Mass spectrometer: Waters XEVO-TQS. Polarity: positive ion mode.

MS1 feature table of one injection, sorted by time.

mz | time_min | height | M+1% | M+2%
149.312 | 5.53 | 3.1e6 | - | -
385.470 | 5.53 | 3.1e6 | - | -
284.109 | 5.53 | 2.9e6 | - | -
376.506 | 5.53 | 2.9e6 | - | -
69.642 | 5.53 | 2.9e6 | - | -
133.237 | 5.53 | 2.8e6 | - | -
84.245 | 5.53 | 2.6e6 | - | -
384.637 | 5.53 | 2.6e6 | - | -
294.802 | 5.53 | 2.5e6 | - | -
385.342 | 5.55 | 4.1e6 | - | -
82.772 | 5.55 | 3.8e6 | - | -
385.149 | 5.55 | 3.3e6 | - | -
385.085 | 5.55 | 3.0e6 | - | -
421.518 | 5.55 | 3.0e6 | - | -
219.241 | 5.55 | 3.0e6 | - | -
375.801 | 5.55 | 2.9e6 | - | -
139.513 | 5.55 | 2.2e6 | - | -
218.857 | 5.55 | 1.7e6 | - | -
69.066 | 5.56 | 3.8e6 | - | -
284.045 | 5.56 | 3.4e6 | - | -
69.899 | 5.56 | 3.4e6 | - | -
109.990 | 5.56 | 2.8e6 | - | -
68.618 | 5.56 | 2.8e6 | - | -
283.788 | 5.56 | 2.7e6 | - | -
148.735 | 5.56 | 2.6e6 | - | -
132.789 | 5.56 | 2.6e6 | - | -
218.921 | 5.56 | 2.5e6 | - | -
68.938 | 5.58 | 4.5e6 | - | -
279.882 | 5.58 | 3.8e6 | - | -
376.249 | 5.58 | 3.6e6 | - | -
384.957 | 5.58 | 3.3e6 | - | -
205.474 | 5.58 | 2.8e6 | - | -
376.634 | 5.58 | 2.7e6 | - | -
89.048 | 5.58 | 2.4e6 | - | -
219.177 | 5.58 | 2.2e6 | - | -
385.213 | 5.60 | 3.6e6 | - | -
139.321 | 5.60 | 3.0e6 | - | -
133.045 | 5.60 | 3.0e6 | - | -
283.724 | 5.60 | 2.4e6 | - | -
99.743 | 5.60 | 1.8e6 | - | -
